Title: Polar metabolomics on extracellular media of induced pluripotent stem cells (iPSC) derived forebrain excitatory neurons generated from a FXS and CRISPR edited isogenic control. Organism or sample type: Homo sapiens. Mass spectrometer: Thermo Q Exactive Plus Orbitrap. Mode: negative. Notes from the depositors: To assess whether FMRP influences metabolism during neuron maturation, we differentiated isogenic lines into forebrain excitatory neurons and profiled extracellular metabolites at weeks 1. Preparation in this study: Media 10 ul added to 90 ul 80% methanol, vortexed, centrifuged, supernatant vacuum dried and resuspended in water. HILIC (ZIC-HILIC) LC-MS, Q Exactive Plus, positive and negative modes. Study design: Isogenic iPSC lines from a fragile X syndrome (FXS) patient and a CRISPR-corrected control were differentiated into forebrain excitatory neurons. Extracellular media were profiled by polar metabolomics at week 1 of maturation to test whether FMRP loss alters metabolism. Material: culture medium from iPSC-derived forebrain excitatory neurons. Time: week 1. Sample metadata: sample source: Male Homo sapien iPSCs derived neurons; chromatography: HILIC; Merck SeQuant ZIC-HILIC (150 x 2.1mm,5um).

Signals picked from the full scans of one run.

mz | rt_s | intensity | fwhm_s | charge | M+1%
279.233 | 116 | 3.6e5 | 12 | 1 | 18
148.051 | 117 | 1.2e6 | 12 | - | -
253.217 | 117 | 5.9e5 | 9 | - | -
255.233 | 119 | 5.0e6 | 13 | 1 | 17
227.201 | 120 | 7.1e5 | 11 | 1 | 15
248.080 | 120 | 6.9e5 | 10 | 2 | 29
374.245 | 120 | 6.1e5 | 9 | 1 | 27
236.096 | 121 | 1.9e6 | 7 | 1 | 9
199.170 | 123 | 7.1e5 | 11 | 1 | 14
91.029 | 124 | 7.9e5 | 4 | - | -
552.113 | 124 | 3.2e5 | 14 | - | -
468.044 | 125 | 3.9e5 | 8 | - | -
467.812 | 126 | 5.2e5 | 8 | - | -
420.068 | 126 | 3.6e5 | 13 | - | -
468.129 | 127 | 5.1e8 | 9 | 1 | 21
937.267 | 127 | 1.9e7 | 10 | 1 | 43
174.980 | 127 | 1.1e6 | 10 | - | -
117.033 | 127 | 1.1e6 | 10 | - | -
104.143 | 127 | 8.2e5 | 10 | - | -
233.561 | 127 | 6.7e5 | 10 | 2 | 24
468.455 | 127 | 6.7e5 | 10 | - | -
500.118 | 127 | 5.1e5 | 8 | - | -
499.110 | 127 | 5.1e5 | 9 | - | -
87.041 | 127 | 4.2e5 | 7 | - | -
467.795 | 127 | 4.1e5 | 7 | 1 | 43
123.019 | 127 | 4.0e5 | 73 | - | -
171.138 | 127 | 4.0e5 | 13 | - | -
87.042 | 127 | 3.8e5 | 10 | - | -
190.073 | 127 | 3.7e5 | 115 | - | -
467.806 | 127 | 6.8e5 | 6 | - | -
468.448 | 127 | 5.3e5 | 8 | - | -
134.046 | 129 | 2.9e6 | 11 | - | -
87.044 | 129 | 1.4e6 | 7 | - | -
130.040 | 129 | 1.2e6 | 11 | - | -
82.040 | 129 | 8.0e5 | 20 | - | -
468.462 | 129 | 4.5e5 | 6 | - | -
108.055 | 129 | 4.1e5 | 115 | - | -
468.157 | 129 | 2.4e6 | 8 | - | -
468.184 | 129 | 6.0e5 | 10 | - | -
157.122 | 130 | 2.0e6 | 10 | 1 | 11
143.107 | 130 | 1.5e6 | 6 | - | -
204.089 | 131 | 2.1e6 | 66 | - | -
468.225 | 131 | 3.6e5 | 4 | - | -
165.040 | 131 | 3.5e5 | 11 | - | -
87.044 | 134 | 1.7e6 | 11 | - | -
143.107 | 136 | 1.3e7 | 9 | 1 | 8
83.024 | 136 | 3.1e6 | 72 | - | -
81.044 | 136 | 8.0e5 | 24 | - | -
568.055 | 136 | 3.6e5 | 27 | - | -
107.035 | 137 | 7.8e6 | 89 | - | -
132.056 | 137 | 3.8e6 | 6 | 1 | 9
109.039 | 137 | 3.0e6 | 18 | - | -
131.035 | 137 | 2.1e6 | 154 | - | -
120.056 | 137 | 1.6e6 | 17 | - | -
130.040 | 137 | 1.5e6 | 6 | - | -
148.051 | 137 | 1.3e6 | 149 | - | -
105.045 | 137 | 1.2e6 | 32 | - | -
82.028 | 137 | 1.1e6 | 73 | - | -
159.067 | 137 | 1.1e6 | 153 | 1 | 11
122.035 | 137 | 9.9e5 | 171 | - | -
163.062 | 137 | 9.2e5 | 210 | 1 | 7
124.050 | 137 | 8.3e5 | 62 | 1 | 5
144.056 | 137 | 7.0e5 | 115 | - | -
162.066 | 137 | 6.4e5 | 156 | - | -
172.062 | 137 | 6.3e5 | 156 | - | -
110.035 | 137 | 5.7e5 | 72 | - | -
146.071 | 137 | 5.6e5 | 154 | 1 | 9
173.082 | 137 | 5.3e5 | 154 | 1 | 14
149.046 | 137 | 4.8e5 | 154 | - | -
146.035 | 137 | 4.7e5 | 161 | - | -
202.073 | 137 | 4.7e5 | 209 | - | -
116.024 | 137 | 3.9e5 | 127 | - | -
185.083 | 137 | 3.2e5 | 153 | - | -
234.113 | 138 | 9.3e5 | 6 | 1 | 15
93.008 | 138 | 5.9e5 | 173 | - | -
92.024 | 140 | 1.0e6 | 22 | - | -
129.091 | 143 | 1.2e6 | 9 | 1 | 8
307.134 | 143 | 3.6e6 | 7 | 1 | 13
867.225 | 144 | 6.5e5 | 7 | 1 | 42
398.087 | 146 | 2.5e7 | 6 | 1 | 15
797.183 | 146 | 4.6e5 | 6 | - | -
285.126 | 148 | 9.0e5 | 6 | 1 | 19
90.008 | 148 | 7.2e5 | 10 | - | -
129.055 | 150 | 3.0e7 | 7 | 1 | 7
213.963 | 150 | 1.4e6 | 10 | 1 | 8
115.075 | 150 | 1.2e6 | 7 | 1 | 8
120.056 | 150 | 1.1e6 | 7 | - | -
132.056 | 151 | 3.2e6 | 16 | - | -
486.140 | 151 | 5.3e5 | 5 | 1 | 20
160.896 | 153 | 3.7e6 | 7 | - | -
118.903 | 154 | 1.4e7 | 13 | 1 | 1
116.906 | 154 | 1.3e7 | 13 | - | -
162.893 | 154 | 3.9e6 | 13 | 1 | 3
224.894 | 154 | 3.6e5 | 13 | - | -
222.897 | 154 | 3.3e5 | 13 | - | -
122.897 | 156 | 5.4e5 | 13 | - | -
135.044 | 157 | 1.4e6 | 23 | - | -
797.183 | 159 | 1.3e6 | 40 | 1 | 32
81.044 | 159 | 6.4e5 | 23 | - | -
420.069 | 159 | 3.5e5 | 55 | - | -
498.013 | 159 | 4.0e5 | 46 | - | -
398.087 | 160 | 2.7e7 | 46 | 1 | 16
136.051 | 160 | 9.8e5 | 43 | - | -
180.033 | 160 | 5.6e5 | 16 | - | -
210.078 | 160 | 4.1e5 | 156 | - | -
200.094 | 160 | 3.1e5 | 154 | - | -
120.056 | 161 | 1.1e6 | 14 | - | -
186.078 | 161 | 9.5e5 | 156 | - | -
160.051 | 161 | 4.3e5 | 156 | - | -
161.046 | 161 | 3.8e5 | 114 | - | -
106.040 | 163 | 1.2e7 | 24 | 1 | 6
118.040 | 163 | 1.4e6 | 104 | 1 | 7
130.040 | 163 | 1.1e6 | 19 | 1 | 8
92.024 | 163 | 1.1e6 | 9 | - | -
90.008 | 163 | 7.8e5 | 42 | - | -
108.019 | 163 | 5.2e5 | 154 | - | -
189.077 | 163 | 5.1e5 | 141 | - | -
109.039 | 164 | 2.8e6 | 182 | - | -
82.040 | 164 | 7.1e5 | 55 | - | -
107.024 | 164 | 6.3e5 | 36 | - | -
80.964 | 167 | 5.0e5 | 189 | - | -
91.021 | 169 | 3.1e5 | 20 | - | -
130.040 | 170 | 1.3e6 | 7 | - | -
81.044 | 170 | 6.8e5 | 60 | - | -
115.039 | 176 | 1.6e6 | 20 | 1 | 6
130.040 | 179 | 1.3e6 | 16 | - | -
105.045 | 179 | 1.1e6 | 85 | - | -
92.024 | 179 | 1.0e6 | 29 | 1 | 5
107.043 | 179 | 7.7e5 | 24 | 1 | 11
222.099 | 180 | 8.7e5 | 16 | - | -
98.948 | 180 | 3.2e5 | 7 | - | -
194.104 | 182 | 5.7e5 | 20 | 1 | 11
120.056 | 183 | 1.3e6 | 23 | - | -
106.040 | 186 | 1.2e7 | 14 | - | -
101.060 | 190 | 4.6e5 | 65 | - | -
121.028 | 190 | 3.8e5 | 39 | - | -
84.942 | 192 | 2.9e6 | 6 | - | -
82.945 | 192 | 2.8e6 | 6 | - | -
135.011 | 192 | 4.2e5 | 17 | - | -
136.050 | 194 | 5.8e5 | 4 | - | -
127.938 | 194 | 4.6e5 | 7 | - | -
84.942 | 196 | 6.0e6 | 4 | 1 | 1
353.049 | 196 | 7.0e6 | 16 | 1 | 21
126.935 | 199 | 2.3e7 | 13 | - | -
128.932 | 199 | 1.5e7 | 13 | 1 | 2
82.945 | 199 | 8.7e6 | 6 | 1 | 1
86.939 | 199 | 1.1e6 | 13 | - | -
134.046 | 202 | 1.1e6 | 14 | - | -
92.024 | 202 | 1.0e6 | 9 | - | -
121.040 | 202 | 6.1e5 | 26 | 1 | 8
107.043 | 202 | 6.0e5 | 7 | - | -
188.092 | 204 | 4.6e5 | 27 | - | -
106.040 | 207 | 1.4e7 | 14 | 1 | 6
132.056 | 207 | 3.2e6 | 64 | - | -
130.040 | 207 | 1.4e6 | 52 | - | -
120.056 | 207 | 1.4e6 | 136 | - | -
133.051 | 207 | 1.1e6 | 101 | - | -
92.024 | 207 | 1.1e6 | 130 | - | -
136.051 | 207 | 1.0e6 | 53 | 1 | 6
90.008 | 207 | 9.6e5 | 55 | - | -
107.024 | 207 | 6.4e5 | 91 | - | -
225.089 | 207 | 3.6e5 | 114 | - | -
339.113 | 209 | 4.4e5 | 21 | - | -
166.053 | 210 | 1.1e6 | 85 | - | -
87.044 | 212 | 2.4e6 | 7 | - | -
468.130 | 213 | 1.0e6 | 3 | 1 | 19
134.046 | 216 | 9.3e5 | 17 | - | -
87.044 | 218 | 4.9e6 | 10 | - | -
137.035 | 225 | 6.4e5 | 26 | 1 | 6
87.044 | 226 | 4.9e6 | 14 | - | -
150.055 | 229 | 6.6e5 | 16 | 1 | 11
168.066 | 231 | 2.7e6 | 16 | 1 | 9
174.076 | 236 | 9.7e5 | 25 | - | -
468.129 | 239 | 1.5e6 | 3 | 1 | 20
398.087 | 239 | 7.4e5 | 3 | 1 | 16
107.035 | 242 | 6.5e6 | 46 | - | -
91.029 | 242 | 1.7e6 | 65 | - | -
106.040 | 248 | 1.1e7 | 17 | - | -
166.053 | 248 | 1.2e6 | 33 | - | -
94.979 | 254 | 7.8e5 | 7 | - | -
92.974 | 261 | 4.9e6 | 7 | 1 | 3
87.007 | 262 | 1.3e6 | 16 | 1 | 4
94.971 | 264 | 2.1e6 | 16 | 1 | 2
220.101 | 264 | 6.9e5 | 19 | 1 | 11
468.130 | 264 | 4.3e5 | 4 | 1 | 20
94.979 | 265 | 7.8e5 | 6 | - | -
114.055 | 273 | 7.5e5 | 49 | 1 | 6
107.035 | 274 | 5.4e6 | 16 | - | -
132.056 | 274 | 2.6e6 | 33 | - | -
105.045 | 274 | 8.3e5 | 29 | - | -
82.028 | 274 | 8.2e5 | 46 | 1 | 6
136.051 | 274 | 8.1e5 | 48 | - | -
468.129 | 275 | 3.1e5 | 3 | 1 | 15
218.103 | 277 | 2.0e6 | 29 | - | -
82.953 | 284 | 5.2e5 | 14 | - | -
147.044 | 291 | 2.4e6 | 6 | - | -
164.071 | 293 | 6.8e7 | 6 | - | -
327.128 | 296 | 3.8e5 | 15 | - | -
166.078 | 296 | 3.4e5 | 14 | - | -
351.133 | 297 | 1.1e6 | 19 | 1 | 25
206.082 | 297 | 5.1e5 | 14 | - | -
408.142 | 297 | 4.9e5 | 12 | 1 | 18
282.135 | 297 | 4.7e5 | 13 | 1 | 17
243.062 | 297 | 4.6e5 | 13 | 1 | 10
237.124 | 297 | 1.1e6 | 28 | 1 | 15
164.071 | 298 | 9.5e7 | 10 | 1 | 10
326.125 | 298 | 2.5e6 | 13 | - | -
169.097 | 298 | 5.8e5 | 23 | - | -
170.091 | 298 | 4.8e5 | 14 | - | -
249.049 | 298 | 4.2e5 | 23 | - | -
148.048 | 298 | 4.1e5 | 14 | - | -
165.068 | 298 | 3.6e5 | 14 | - | -
468.129 | 299 | 5.4e5 | 6 | - | -
134.046 | 300 | 7.2e5 | 20 | - | -
106.040 | 301 | 1.1e7 | 11 | - | -
83.024 | 301 | 2.3e6 | 93 | 1 | 3
130.040 | 301 | 1.1e6 | 84 | - | -
122.035 | 301 | 9.6e5 | 34 | - | -
136.051 | 301 | 8.7e5 | 30 | 1 | 6
180.066 | 301 | 7.6e5 | 16 | - | -
90.008 | 301 | 7.3e5 | 86 | - | -
175.062 | 301 | 6.7e5 | 209 | - | -
164.064 | 301 | 5.6e5 | 10 | - | -
214.073 | 301 | 3.6e5 | 46 | 1 | 13
216.089 | 301 | 3.3e5 | 54 | - | -
107.035 | 303 | 6.6e6 | 57 | - | -
132.056 | 303 | 3.1e6 | 14 | - | -
91.029 | 303 | 1.6e6 | 9 | - | -
148.051 | 303 | 1.1e6 | 59 | - | -
118.040 | 303 | 1.1e6 | 56 | 1 | 7
133.051 | 303 | 1.0e6 | 40 | - | -
82.028 | 303 | 9.6e5 | 36 | - | -
105.045 | 303 | 9.6e5 | 54 | - | -
164.079 | 303 | 3.4e5 | 11 | - | -
468.129 | 304 | 3.9e5 | 4 | 1 | 29
89.023 | 307 | 4.0e6 | 6 | - | -
328.046 | 308 | 1.3e6 | 17 | - | -
89.023 | 310 | 1.5e7 | 4 | - | -
106.040 | 313 | 1.2e7 | 20 | - | -
91.029 | 313 | 1.5e6 | 29 | - | -
135.030 | 313 | 5.8e5 | 19 | - | -
93.033 | 313 | 5.8e5 | 161 | - | -
292.141 | 313 | 4.8e5 | 26 | 1 | 16
118.040 | 314 | 1.3e6 | 16 | - | -
89.023 | 319 | 3.1e7 | 9 | 1 | 3
132.056 | 319 | 2.8e6 | 16 | - | -
166.053 | 319 | 1.1e6 | 30 | - | -
134.046 | 319 | 6.4e5 | 10 | - | -
94.979 | 320 | 1.3e6 | 58 | - | -
89.023 | 323 | 2.7e7 | 10 | - | -
146.965 | 324 | 8.9e5 | 9 | - | -
94.979 | 327 | 1.3e6 | 7 | - | -
118.040 | 327 | 9.9e5 | 7 | - | -
120.056 | 327 | 9.2e5 | 11 | - | -
322.069 | 327 | 7.2e5 | 7 | 1 | 10
209.949 | 329 | 3.5e5 | 6 | - | -
188.092 | 329 | 3.1e5 | 20 | - | -
109.040 | 331 | 1.9e6 | 7 | - | -
196.072 | 333 | 3.3e5 | 17 | - | -
94.979 | 337 | 1.3e6 | 8 | - | -
122.975 | 337 | 1.1e6 | 7 | - | -
136.051 | 337 | 6.3e5 | 7 | - | -
106.040 | 339 | 1.1e7 | 14 | - | -
132.056 | 339 | 2.9e6 | 10 | - | -
109.039 | 339 | 2.5e6 | 7 | - | -
91.029 | 339 | 1.4e6 | 4 | - | -
79.955 | 339 | 1.1e6 | 4 | - | -
120.056 | 339 | 1.1e6 | 7 | - | -
92.024 | 339 | 8.9e5 | 10 | - | -
130.040 | 339 | 8.7e5 | 7 | - | -
122.035 | 339 | 6.6e5 | 11 | - | -
121.051 | 340 | 1.2e6 | 6 | - | -
82.028 | 340 | 1.0e6 | 4 | - | -
235.076 | 340 | 6.7e5 | 17 | - | -
130.086 | 341 | 8.7e7 | 7 | - | -
237.104 | 342 | 1.7e6 | 17 | 1 | 9
164.071 | 343 | 1.8e6 | 35 | - | -
114.055 | 343 | 5.2e5 | 8 | - | -
478.189 | 343 | 3.8e5 | 14 | - | -
237.091 | 344 | 3.0e8 | 17 | 1 | 8
475.191 | 344 | 2.3e7 | 14 | 1 | 19
238.089 | 344 | 1.7e6 | 18 | - | -
79.955 | 344 | 1.7e6 | 11 | - | -
128.034 | 346 | 1.0e7 | 13 | 1 | 6
134.046 | 346 | 5.0e5 | 20 | - | -
237.075 | 346 | 8.5e5 | 16 | - | -
237.207 | 346 | 5.4e5 | 13 | - | -
237.058 | 347 | 5.5e5 | 6 | - | -
237.129 | 347 | 4.4e5 | 12 | - | -
237.051 | 347 | 3.4e5 | 13 | - | -
130.086 | 348 | 1.3e8 | 13 | 1 | 0
131.090 | 348 | 9.1e6 | 16 | 1 | 3
94.979 | 348 | 1.8e6 | 8 | - | -
259.073 | 348 | 7.7e5 | 28 | 1 | 15
237.211 | 348 | 4.1e5 | 10 | - | -
106.040 | 350 | 1.5e7 | 20 | 1 | 6
107.035 | 350 | 7.4e6 | 6 | - | -
132.055 | 350 | 3.9e6 | 6 | - | -
145.051 | 350 | 3.3e6 | 6 | - | -
109.039 | 350 | 2.9e6 | 36 | - | -
83.024 | 350 | 2.4e6 | 39 | - | -
131.035 | 350 | 2.3e6 | 6 | - | -
91.029 | 350 | 1.8e6 | 6 | - | -
134.035 | 350 | 1.4e6 | 14 | - | -
121.051 | 350 | 1.4e6 | 56 | - | -
148.051 | 350 | 1.3e6 | 6 | - | -
120.056 | 350 | 1.3e6 | 42 | - | -
105.045 | 350 | 1.2e6 | 13 | - | -
122.035 | 350 | 1.0e6 | 7 | - | -
136.051 | 350 | 1.0e6 | 40 | - | -
82.028 | 350 | 9.8e5 | 49 | - | -
90.008 | 350 | 9.4e5 | 6 | - | -
124.050 | 350 | 7.0e5 | 14 | - | -
149.046 | 350 | 4.9e5 | 8 | - | -
80.964 | 350 | 4.8e5 | 4 | - | -
160.051 | 350 | 4.5e5 | 6 | - | -
76.969 | 350 | 4.4e5 | 68 | - | -
202.073 | 350 | 4.2e5 | 13 | - | -
173.046 | 350 | 4.0e5 | 42 | - | -
146.035 | 350 | 4.0e5 | 40 | - | -
225.089 | 350 | 4.0e5 | 4 | - | -
137.103 | 350 | 3.7e5 | 18 | - | -
94.979 | 353 | 1.7e6 | 6 | - | -
130.040 | 354 | 5.0e5 | 4 | - | -
131.083 | 354 | 3.6e5 | 7 | - | -
145.051 | 356 | 1.6e6 | 9 | - | -
148.051 | 356 | 5.9e5 | 6 | - | -
116.049 | 356 | 3.2e5 | 8 | - | -
148.043 | 357 | 2.5e6 | 14 | 1 | 15
130.040 | 358 | 6.8e5 | 9 | - | -
80.964 | 358 | 4.4e5 | 9 | - | -
203.082 | 360 | 1.4e7 | 17 | 1 | 12
497.173 | 361 | 3.2e6 | 10 | 1 | 19
134.046 | 361 | 4.6e5 | 23 | - | -
411.057 | 361 | 4.2e5 | 10 | 1 | 13
116.049 | 361 | 3.4e5 | 10 | - | -
516.224 | 361 | 9.2e5 | 12 | 1 | 23
80.964 | 363 | 4.7e5 | 37 | - | -
322.069 | 364 | 8.0e5 | 10 | 1 | 9
463.164 | 366 | 5.0e5 | 9 | - | -
126.935 | 367 | 3.6e5 | 60 | - | -
225.064 | 367 | 3.5e5 | 14 | - | -
130.040 | 368 | 8.2e5 | 6 | 1 | 7
158.081 | 368 | 5.1e5 | 14 | 1 | 9
132.056 | 370 | 2.3e6 | 35 | - | -
278.125 | 370 | 1.2e6 | 14 | 1 | 14
137.035 | 370 | 3.5e5 | 19 | - | -
107.035 | 371 | 4.6e6 | 52 | - | -
145.051 | 371 | 2.0e6 | 16 | 1 | 8
131.035 | 371 | 1.4e6 | 43 | 1 | 7
91.029 | 371 | 1.2e6 | 50 | 1 | 5
118.040 | 371 | 1.0e6 | 40 | - | -
148.051 | 371 | 8.6e5 | 45 | 1 | 8
130.040 | 371 | 8.2e5 | 7 | 1 | 7
90.008 | 371 | 6.2e5 | 36 | - | -
173.082 | 371 | 3.8e5 | 42 | - | -
93.033 | 374 | 5.5e5 | 40 | 1 | 8
76.969 | 374 | 5.0e5 | 33 | - | -
106.040 | 376 | 7.7e6 | 7 | - | -
92.024 | 376 | 9.6e5 | 36 | - | -
122.035 | 376 | 6.8e5 | 47 | - | -
82.040 | 376 | 4.4e5 | 27 | - | -
166.053 | 381 | 9.7e5 | 6 | - | -
174.076 | 381 | 4.8e5 | 23 | - | -
172.957 | 386 | 4.3e5 | 50 | - | -
166.053 | 389 | 9.6e5 | 46 | - | -
76.969 | 392 | 6.8e5 | 9 | - | -
106.040 | 393 | 6.5e6 | 16 | - | -
145.051 | 393 | 1.6e6 | 10 | - | -
116.065 | 393 | 3.6e5 | 9 | - | -
114.055 | 394 | 9.4e5 | 16 | - | -
230.103 | 394 | 3.9e5 | 49 | 1 | 11
172.061 | 396 | 3.7e6 | 7 | - | -
186.113 | 396 | 6.7e5 | 46 | 1 | 10
116.075 | 396 | 6.2e5 | 16 | - | -
116.066 | 396 | 5.0e5 | 10 | - | -
116.074 | 396 | 4.0e5 | 16 | - | -
87.044 | 396 | 3.5e5 | 50 | - | -
116.070 | 399 | 7.7e7 | 17 | 1 | 6
132.056 | 400 | 2.0e6 | 9 | - | -
109.040 | 400 | 1.9e6 | 30 | - | -
92.024 | 400 | 7.1e5 | 20 | - | -
82.028 | 400 | 6.6e5 | 14 | - | -
120.056 | 400 | 6.6e5 | 6 | - | -
130.040 | 400 | 6.4e5 | 22 | - | -
136.051 | 400 | 5.9e5 | 37 | - | -
107.043 | 400 | 3.9e5 | 7 | - | -
172.061 | 402 | 5.0e6 | 6 | - | -
116.067 | 402 | 5.3e5 | 7 | - | -
116.067 | 403 | 3.6e5 | 10 | - | -
172.061 | 406 | 5.0e6 | 10 | 1 | 8
306.120 | 406 | 1.2e6 | 16 | 1 | 14
340.104 | 406 | 9.2e5 | 16 | - | -
122.975 | 407 | 9.6e5 | 20 | - | -
128.071 | 407 | 8.0e5 | 24 | - | -
93.033 | 407 | 5.4e5 | 11 | - | -
106.980 | 407 | 4.7e5 | 73 | - | -
107.035 | 409 | 3.3e6 | 13 | - | -
76.969 | 409 | 6.8e5 | 7 | - | -
90.008 | 409 | 5.3e5 | 13 | - | -
